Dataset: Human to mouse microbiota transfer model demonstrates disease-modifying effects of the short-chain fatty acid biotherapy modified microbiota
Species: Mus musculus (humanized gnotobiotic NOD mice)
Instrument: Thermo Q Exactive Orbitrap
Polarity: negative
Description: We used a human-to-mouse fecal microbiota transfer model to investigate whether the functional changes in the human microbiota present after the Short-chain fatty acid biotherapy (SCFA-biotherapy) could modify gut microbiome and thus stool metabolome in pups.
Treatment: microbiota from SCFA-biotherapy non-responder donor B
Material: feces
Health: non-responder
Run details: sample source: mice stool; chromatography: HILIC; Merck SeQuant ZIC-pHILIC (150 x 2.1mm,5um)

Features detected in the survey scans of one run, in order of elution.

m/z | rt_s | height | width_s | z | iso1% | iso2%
318.0665 | 545 | 5.9e5 | 32 | - | - | -
430.1346 | 545 | 5.6e5 | 42 | - | - | -
211.0811 | 545 | 5.6e5 | 15 | - | - | -
214.0960 | 545 | 5.0e5 | 9 | - | - | -
363.0736 | 545 | 4.9e5 | 8 | - | - | -
289.5657 | 545 | 4.0e5 | 33 | - | - | -
119.0348 | 545 | 3.4e5 | 8 | - | - | -
330.1145 | 546 | 3.0e6 | 21 | - | - | -
296.1139 | 546 | 5.2e5 | 5 | - | - | -
465.1231 | 546 | 4.0e5 | 12 | - | - | -
359.1232 | 546 | 3.8e5 | 11 | - | - | -
371.2655 | 546 | 3.6e5 | 13 | - | - | -
483.1348 | 546 | 3.6e5 | 11 | - | - | -
569.1418 | 546 | 3.6e5 | 13 | - | - | -
250.0387 | 546 | 3.4e5 | 6 | - | - | -
184.0434 | 546 | 1.4e6 | 16 | - | - | -
329.6564 | 546 | 8.3e5 | 11 | - | - | -
229.0980 | 546 | 5.4e5 | 21 | - | - | -
225.0494 | 546 | 5.2e5 | 7 | - | - | -
276.0873 | 546 | 5.1e5 | 22 | - | - | -
357.0987 | 546 | 3.9e5 | 16 | - | - | -
209.0821 | 546 | 3.8e5 | 11 | - | - | -
356.0973 | 546 | 3.8e5 | 13 | - | - | -
351.0390 | 546 | 3.7e5 | 13 | - | - | -
199.0716 | 546 | 3.5e5 | 15 | - | - | -
239.0407 | 547 | 3.0e6 | 15 | - | - | -
177.0193 | 547 | 2.2e6 | 11 | - | - | -
130.0508 | 547 | 1.2e6 | 25 | - | - | -
256.1302 | 547 | 1.1e6 | 14 | - | - | -
294.1459 | 547 | 6.2e5 | 22 | - | - | -
447.1136 | 547 | 6.2e5 | 11 | - | - | -
810.3981 | 547 | 4.4e5 | 15 | - | - | -
240.0988 | 547 | 4.1e5 | 19 | - | - | -
116.0432 | 547 | 3.7e5 | 11 | - | - | -
365.1235 | 547 | 3.4e5 | 8 | - | - | -
349.1403 | 548 | 5.3e5 | 18 | - | - | -
523.1452 | 548 | 4.4e5 | 13 | - | - | -
249.0877 | 548 | 4.3e5 | 20 | - | - | -
344.1062 | 548 | 3.9e5 | 9 | - | - | -
144.0665 | 549 | 1.4e6 | 37 | - | - | -
348.1291 | 549 | 5.1e5 | 56 | - | - | -
263.0341 | 549 | 4.1e5 | 10 | - | - | -
405.1978 | 549 | 4.0e5 | 21 | - | - | -
188.1118 | 549 | 3.3e5 | 15 | - | - | -
177.0103 | 550 | 1.5e6 | 14 | - | - | -
266.1031 | 550 | 1.3e6 | 29 | - | - | -
156.0303 | 550 | 8.8e5 | 16 | - | - | -
269.1495 | 550 | 8.4e5 | 17 | - | - | -
333.0285 | 550 | 4.8e5 | 18 | - | - | -
381.1662 | 550 | 3.5e5 | 5 | - | - | -
148.0767 | 551 | 1.5e6 | 14 | - | - | -
221.0126 | 551 | 1.0e6 | 14 | - | - | -
269.4619 | 551 | 8.7e5 | 5 | - | - | -
166.0532 | 551 | 7.5e5 | 4 | - | - | -
834.8775 | 551 | 5.8e5 | 11 | - | - | -
809.3950 | 551 | 5.7e5 | 25 | - | - | -
399.1417 | 551 | 4.5e5 | 22 | - | - | -
261.0868 | 551 | 3.9e5 | 16 | - | - | -
234.0628 | 552 | 3.0e6 | 15 | - | - | -
211.0282 | 552 | 1.2e6 | 15 | - | - | -
404.6958 | 552 | 9.6e5 | 16 | - | - | -
178.0180 | 552 | 7.9e5 | 15 | - | - | -
219.7404 | 552 | 6.0e5 | 22 | - | - | -
178.0869 | 552 | 5.2e5 | 18 | - | - | -
85.0293 | 552 | 4.2e5 | 35 | - | - | -
231.0415 | 552 | 3.9e5 | 5 | - | - | -
637.1398 | 552 | 3.5e5 | 22 | - | - | -
619.1270 | 552 | 3.3e5 | 5 | - | - | -
205.0354 | 553 | 1.1e6 | 15 | - | - | -
300.1082 | 553 | 9.3e5 | 17 | - | - | -
129.0556 | 553 | 3.4e5 | 9 | - | - | -
175.0247 | 554 | 2.2e6 | 13 | - | - | -
191.0018 | 554 | 1.9e6 | 14 | - | - | -
251.0230 | 554 | 7.6e5 | 11 | - | - | -
120.0453 | 554 | 6.9e5 | 15 | - | - | -
291.0541 | 554 | 6.7e5 | 15 | - | - | -
153.0560 | 554 | 4.1e5 | 33 | - | - | -
265.0931 | 554 | 3.8e5 | 8 | - | - | -
463.0886 | 554 | 3.3e5 | 22 | - | - | -
307.0493 | 555 | 1.6e6 | 13 | - | - | -
347.1244 | 555 | 1.3e6 | 24 | - | - | -
174.0559 | 555 | 8.4e5 | 14 | - | - | -
331.1632 | 555 | 4.7e5 | 11 | - | - | -
250.0721 | 555 | 4.6e5 | 35 | - | - | -
299.1500 | 555 | 4.3e5 | 43 | - | - | -
389.1556 | 555 | 3.3e5 | 12 | - | - | -
284.1258 | 555 | 3.3e5 | 13 | - | - | -
404.1939 | 556 | 2.0e6 | 21 | - | - | -
267.0975 | 556 | 1.0e6 | 17 | - | - | -
833.8765 | 556 | 8.5e5 | 17 | - | - | -
599.1507 | 556 | 8.1e5 | 41 | - | - | -
282.0607 | 556 | 4.0e5 | 20 | - | - | -
571.1119 | 556 | 3.4e5 | 7 | - | - | -
282.0971 | 556 | 3.3e5 | 7 | - | - | -
179.0349 | 557 | 3.1e6 | 19 | - | - | -
184.0614 | 557 | 1.7e6 | 19 | - | - | -
114.0559 | 557 | 1.4e6 | 29 | - | - | -
377.1561 | 557 | 1.4e6 | 40 | - | - | -
135.0450 | 557 | 9.7e5 | 31 | - | - | -
248.0567 | 557 | 3.8e5 | 18 | - | - | -
